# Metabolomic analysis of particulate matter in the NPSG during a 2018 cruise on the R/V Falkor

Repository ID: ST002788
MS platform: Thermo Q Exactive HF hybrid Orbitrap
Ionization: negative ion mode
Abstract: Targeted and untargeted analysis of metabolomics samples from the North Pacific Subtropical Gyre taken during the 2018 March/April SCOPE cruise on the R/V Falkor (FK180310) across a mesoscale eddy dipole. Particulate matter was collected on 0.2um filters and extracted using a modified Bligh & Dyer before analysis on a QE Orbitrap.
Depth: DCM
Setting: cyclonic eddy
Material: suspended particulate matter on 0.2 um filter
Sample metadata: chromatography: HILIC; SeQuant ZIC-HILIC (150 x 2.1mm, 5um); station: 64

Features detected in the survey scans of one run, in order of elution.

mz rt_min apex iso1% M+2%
99.019 8.53 1.0e5 - -
329.923 8.54 1.1e5 - -
184.894 8.54 9.2e4 - -
61.001 8.56 4.2e5 - -
187.097 8.56 2.0e5 - -
330.919 8.57 3.7e5 27 -
160.841 8.60 6.7e5 - -
197.808 8.60 3.0e5 - -
168.916 8.60 2.5e5 - -
254.939 8.62 9.4e4 - -
198.954 8.64 4.6e5 - -
332.917 8.64 1.8e5 - -
252.942 8.64 1.8e5 - -
131.035 8.68 2.7e5 - -
133.051 8.68 1.5e5 - -
144.056 8.68 1.1e5 - -
172.062 8.68 1.1e5 - -
66.009 8.70 1.1e5 - -
219.045 8.70 1.1e5 - -
60.983 8.71 3.2e5 - -
217.048 8.71 3.1e5 - -
60.870 8.71 1.8e5 - -
115.039 8.73 1.3e5 - -
126.903 8.76 6.1e5 - -
111.926 8.76 4.8e5 - -
197.958 8.76 1.4e5 - -
128.900 8.77 4.9e5 - -
197.808 8.81 5.4e5 - -
195.810 8.81 4.3e5 - -
96.921 8.81 3.5e5 - -
289.070 8.81 1.8e5 - -
194.804 8.81 1.2e5 - -
246.057 8.82 1.5e5 - -
113.923 8.91 3.6e5 - -
164.835 8.94 2.5e5 - -
195.810 8.94 2.0e5 - -
112.998 8.94 1.3e5 - -
199.805 8.94 1.2e5 - -
92.959 9.01 4.6e5 - -
60.984 9.01 1.5e5 - -
125.899 9.08 1.1e5 - -
127.039 9.11 9.6e4 - -
112.985 9.13 1.9e5 - -
121.051 9.14 9.3e4 - -
106.922 9.17 3.3e5 - -
123.901 9.22 2.2e5 - -
108.919 9.23 3.3e5 - -
623.997 9.26 2.4e5 - -
677.000 9.26 1.3e5 63 -
594.500 9.26 1.2e5 - -
303.980 9.28 4.9e5 - -
250.977 9.28 4.1e5 - -
837.341 9.28 2.9e5 30 62
598.494 9.28 1.7e5 - -
252.974 9.28 1.4e5 - -
328.485 9.30 5.4e5 - -
246.982 9.30 3.9e5 - -
464.987 9.30 3.8e5 28 36
409.987 9.30 3.3e5 40 62
463.988 9.30 2.9e5 - -
696.000 9.30 2.7e5 - -
490.490 9.30 2.3e5 - -
597.495 9.30 2.1e5 - -
622.998 9.30 2.1e5 - -
595.498 9.30 1.9e5 - -
110.916 9.30 1.4e5 - -
437.487 9.30 1.4e5 - -
438.485 9.30 1.2e5 - -
493.486 9.30 9.1e4 - -
787.001 9.30 9.0e4 - -
330.482 9.31 5.3e5 - -
356.983 9.31 5.1e5 - -
108.919 9.31 4.4e5 - -
838.007 9.31 4.3e5 54 59
695.334 9.31 2.8e5 16 47
460.993 9.31 2.7e5 - -
694.002 9.31 2.7e5 - -
836.676 9.31 2.4e5 25 91
383.485 9.31 2.3e5 - -
517.990 9.31 2.2e5 41 -
498.991 9.31 2.2e5 - -
693.337 9.31 2.1e5 29 -
382.486 9.31 2.0e5 - -
499.657 9.31 2.0e5 - -
488.493 9.31 1.8e5 - -
491.489 9.31 1.7e5 - -
785.004 9.31 1.6e5 - -
332.479 9.31 1.5e5 - -
835.345 9.31 1.4e5 - -
302.981 9.31 1.4e5 - -
784.005 9.31 1.3e5 - -
659.333 9.31 1.3e5 - -
676.335 9.31 1.1e5 - -
492.487 9.31 1.1e5 - -
500.988 9.31 1.0e5 - -
840.669 9.31 9.9e4 102 -
641.664 9.31 9.7e4 - -
697.997 9.31 9.3e4 - -
434.491 9.31 9.1e4 - -
125.945 9.33 7.3e5 - -
123.948 9.33 6.9e5 - -
329.483 9.33 6.6e5 - -
301.983 9.33 5.6e5 - -
462.990 9.33 4.8e5 - -
106.922 9.33 4.5e5 - -
354.986 9.33 4.5e5 - -
355.985 9.33 4.4e5 - -
331.480 9.33 3.0e5 - -
327.486 9.33 3.0e5 - -
199.970 9.33 2.9e5 - -
299.986 9.33 2.9e5 - -
694.668 9.33 2.6e5 25 80
515.993 9.33 2.6e5 - -
357.982 9.33 2.5e5 - -
127.942 9.33 2.5e5 - -
407.990 9.33 2.3e5 - -
489.492 9.33 2.3e5 - -
596.497 9.33 2.3e5 - -
358.981 9.33 2.0e5 - -
136.880 9.33 2.0e5 - -
436.488 9.33 1.9e5 - -
497.660 9.33 1.8e5 - -
353.988 9.33 1.7e5 - -
408.988 9.33 1.6e5 - -
435.490 9.33 1.5e5 - -
692.671 9.33 1.3e5 27 -
381.488 9.33 1.3e5 - -
146.966 9.33 1.2e5 - -
658.667 9.33 1.2e5 33 -
543.493 9.33 1.1e5 - -
803.337 9.33 1.1e5 - -
352.989 9.33 1.1e5 - -
513.996 9.33 1.1e5 - -
570.994 9.33 1.1e5 - -
568.996 9.33 1.1e5 - -
426.989 9.33 1.1e5 - -
176.952 9.33 1.1e5 - -
516.659 9.33 1.0e5 146 -
730.003 9.33 1.0e5 66 90
385.482 9.33 9.9e4 - -
232.925 9.33 9.4e4 - -
544.491 9.33 9.4e4 - -
427.654 9.33 9.3e4 - -
445.988 9.33 9.1e4 - -
836.010 9.34 3.3e5 - -
91.966 9.34 3.2e5 - -
461.991 9.34 2.4e5 - -
208.934 9.34 2.0e5 - -
498.326 9.34 1.8e5 22 88
178.949 9.34 1.3e5 - -
487.495 9.34 1.3e5 - -
496.995 9.34 1.2e5 - -
210.931 9.34 1.0e5 - -
659.998 9.34 1.0e5 - -
834.679 9.34 9.5e4 - -
834.014 9.34 9.3e4 - -
675.669 9.34 9.1e4 - -
128.998 9.36 2.8e5 - -
130.995 9.36 1.7e5 - -
783.007 9.36 1.6e5 - -
198.934 9.36 1.4e5 - -
237.003 9.36 9.6e4 - -
63.991 9.37 1.1e5 - -
136.880 9.39 1.8e5 - -
384.483 9.39 1.3e5 - -
837.008 9.40 2.1e5 - -
184.007 9.40 9.9e4 - -
660.663 9.40 9.9e4 - -
542.495 9.40 9.3e4 - -
624.995 9.42 1.8e5 - -
622.000 9.42 1.8e5 - -
625.994 9.42 1.4e5 - -
835.012 9.42 1.3e5 - -
569.995 9.42 1.1e5 - -
621.002 9.42 1.0e5 - -
802.006 9.42 1.0e5 - -
678.997 9.42 9.6e4 42 -
599.492 9.43 1.0e5 - -
305.977 9.48 2.1e5 - -
150.860 9.49 9.7e4 - -
113.923 9.54 3.8e5 - -
111.926 9.57 7.2e5 - -
136.880 9.57 2.4e5 - -
159.905 9.63 1.8e5 - -
115.920 9.63 1.1e5 - -
74.993 9.65 3.9e5 - -
240.790 9.65 1.1e5 - -
238.793 9.65 9.1e4 - -
94.979 9.66 3.1e5 - -
212.862 9.66 2.8e5 - -
60.967 9.66 1.6e5 - -
116.917 9.66 1.3e5 - -
66.009 9.66 1.1e5 - -
192.874 9.66 1.0e5 - -
65.013 9.66 1.0e5 - -
208.934 9.66 9.8e4 - -
202.860 9.66 9.1e4 - -
186.882 9.68 5.8e5 - -
214.859 9.68 3.4e5 23 54
198.954 9.68 2.5e5 - -
169.917 9.68 2.3e5 - -
318.735 9.68 2.3e5 - -
187.883 9.68 1.6e5 - -
60.983 9.68 1.5e5 - -
204.857 9.68 1.0e5 - -
282.771 9.68 9.2e4 - -
292.073 9.68 9.1e4 - -
206.846 9.69 6.8e5 - -
208.843 9.69 4.4e5 19 35
204.849 9.69 4.1e5 - -
320.732 9.69 2.7e5 - -
207.846 9.69 1.9e5 - -
322.729 9.69 1.8e5 - -
312.909 9.69 1.5e5 - -
205.849 9.69 1.3e5 - -
138.920 9.69 1.3e5 - -
76.990 9.71 1.8e5 - -
140.918 9.71 1.1e5 - -
184.894 9.72 2.9e5 14 74
226.907 9.74 1.8e5 26 81
108.936 9.75 7.3e5 - -
110.933 9.75 2.8e5 - -
162.838 9.75 1.4e5 - -
160.841 9.75 1.4e5 - -
134.894 9.75 1.3e5 - -
134.864 9.77 6.5e5 - -
152.947 9.77 5.7e5 - -
92.024 9.77 5.4e5 - -
169.833 9.77 4.2e5 - -
65.013 9.77 4.1e5 - -
148.051 9.77 3.7e5 - -
167.836 9.77 3.7e5 - -
163.062 9.77 3.6e5 - -
122.035 9.77 3.3e5 - -
66.009 9.77 3.3e5 - -
136.051 9.77 3.2e5 - -
60.983 9.77 3.0e5 - -
108.019 9.77 2.7e5 - -
121.051 9.77 2.7e5 - -
134.035 9.77 2.7e5 - -
130.040 9.77 2.6e5 - -
133.051 9.77 2.5e5 - -
186.078 9.77 2.4e5 - -
168.836 9.77 2.4e5 - -
107.024 9.77 2.3e5 - -
171.831 9.77 2.2e5 - -
74.961 9.77 2.1e5 - -
110.035 9.77 2.1e5 - -
197.808 9.77 1.9e5 - -
150.066 9.77 1.9e5 - -
172.830 9.77 1.8e5 - -
96.953 9.77 1.7e5 - -
195.811 9.77 1.7e5 - -
124.051 9.77 1.6e5 - -
90.009 9.77 1.5e5 - -
153.948 9.77 1.3e5 - -
125.035 9.77 1.3e5 - -
149.046 9.77 1.2e5 - -
101.959 9.77 1.1e5 - -
121.040 9.77 1.0e5 - -
162.067 9.77 9.9e4 - -
144.056 9.77 9.9e4 - -
88.003 9.77 9.5e4 - -
198.078 9.77 9.4e4 - -
154.944 9.77 9.3e4 - -
166.927 9.79 3.6e5 - -
170.833 9.79 2.9e5 - -
136.862 9.79 2.8e5 - -
151.950 9.79 2.5e5 - -
155.058 9.79 1.6e5 - -
210.938 9.79 1.3e5 - -
76.958 9.79 9.4e4 - -
245.103 9.80 1.2e5 - -
61.001 9.82 5.0e5 - -
168.925 9.83 1.6e5 - -
233.103 9.83 1.6e5 - -
61.027 9.83 1.1e5 - -
249.098 9.83 1.1e5 - -
60.983 9.85 5.6e5 - -
118.040 9.85 2.0e5 - -
120.954 9.85 1.5e5 - -
61.036 9.85 1.2e5 - -
61.009 9.85 1.1e5 - -
60.869 9.86 3.8e5 - -
125.899 9.86 2.7e5 - -
257.939 9.86 1.2e5 - -
60.975 9.88 9.5e4 - -
134.981 9.89 6.0e5 - -
128.032 9.89 2.6e5 - -
219.087 9.89 2.3e5 - -
208.941 9.89 2.0e5 - -
142.916 9.89 1.1e5 - -
263.114 9.89 1.1e5 - -
247.083 9.89 9.0e4 - -
123.901 9.91 6.0e5 - -
148.961 9.92 6.9e5 - -
116.019 9.95 1.1e5 - -
94.924 9.97 5.0e5 - -
61.027 9.97 2.0e5 - -
227.418 9.97 1.4e5 - -
60.974 9.97 1.3e5 - -
145.061 10.00 1.7e5 - -
117.003 10.00 9.4e4 - -
111.044 10.00 9.2e4 - -
267.072 10.01 5.6e5 - -
201.113 10.01 1.1e5 - -
157.086 10.01 1.1e5 - -
135.982 10.01 1.0e5 - -
60.870 10.03 4.2e5 - -
127.039 10.03 2.5e5 - -
97.065 10.03 1.6e5 - -
61.017 10.04 4.2e5 - -
60.967 10.06 7.3e5 - -
61.001 10.06 5.2e5 - -
152.970 10.06 1.1e5 - -
273.099 10.06 9.6e4 - -
363.079 10.06 9.2e4 - -
352.146 10.07 2.2e5 - -
391.124 10.09 1.9e5 - -
341.109 10.10 7.3e5 - -
173.045 10.10 6.5e5 - -
377.086 10.10 2.5e5 - -
61.036 10.10 1.7e5 - -
173.009 10.10 1.2e5 - -
389.126 10.12 6.3e5 - -
60.870 10.12 4.4e5 - -
116.024 10.12 1.2e5 - -
388.124 10.12 9.1e4 - -
135.944 10.13 9.2e4 - -
375.119 10.15 1.9e5 - -
168.916 10.15 1.1e5 - -
168.004 10.15 9.4e4 - -
307.140 10.15 9.1e4 - -
83.049 10.16 1.4e5 - -
118.040 10.19 7.1e5 - -
163.062 10.19 6.7e5 - -
134.035 10.19 6.6e5 - -
157.051 10.19 6.2e5 - -
171.067 10.19 5.8e5 - -
130.040 10.19 5.6e5 - -
82.029 10.19 5.5e5 - -
66.009 10.19 5.4e5 - -
122.035 10.19 5.4e5 - -
105.045 10.19 5.2e5 - -
175.061 10.19 4.5e5 - -
82.040 10.19 4.4e5 - -
147.067 10.19 4.2e5 - -
65.997 10.19 4.2e5 - -
110.035 10.19 4.1e5 - -
107.024 10.19 4.1e5 - -
150.066 10.19 4.1e5 - -
186.078 10.19 4.0e5 - -
115.003 10.19 3.9e5 - -
124.051 10.19 3.6e5 - -
189.077 10.19 3.5e5 - -
81.045 10.19 3.3e5 - -
121.040 10.19 3.2e5 - -
144.056 10.19 3.1e5 - -
177.077 10.19 2.8e5 - -
187.061 10.19 2.8e5 - -
95.024 10.19 2.8e5 - -
111.055 10.19 2.7e5 - -
203.092 10.19 2.7e5 - -
138.066 10.19 2.7e5 - -
162.067 10.19 2.6e5 - -
125.035 10.19 2.5e5 - -
198.078 10.19 2.4e5 - -
146.071 10.19 2.4e5 - -
201.077 10.19 2.4e5 - -
69.008 10.19 2.3e5 - -
67.029 10.19 1.9e5 - -
160.051 10.19 1.9e5 - -
210.078 10.19 1.8e5 - -
96.056 10.19 1.8e5 - -
114.019 10.19 1.8e5 - -
213.089 10.19 1.7e5 - -
183.067 10.19 1.5e5 - -
225.089 10.19 1.5e5 - -
123.019 10.19 1.2e5 - -
134.071 10.19 1.2e5 - -
128.034 10.19 1.2e5 - -
191.093 10.19 1.2e5 - -
94.029 10.19 1.1e5 - -
228.089 10.19 1.1e5 - -
342.113 10.19 9.7e4 - -
61.027 10.21 2.1e5 - -
149.994 10.22 1.6e5 - -
350.867 10.22 1.4e5 - -
120.056 10.24 5.4e5 - -
90.009 10.24 4.0e5 - -
153.019 10.24 9.3e4 - -
60.967 10.25 6.6e5 - -
121.051 10.25 5.9e5 - -
133.051 10.25 4.6e5 - -
61.017 10.25 3.3e5 - -
93.008 10.25 2.3e5 - -
173.082 10.25 2.2e5 - -
146.035 10.25 2.1e5 - -
133.040 10.25 2.1e5 - -
172.062 10.25 2.0e5 - -
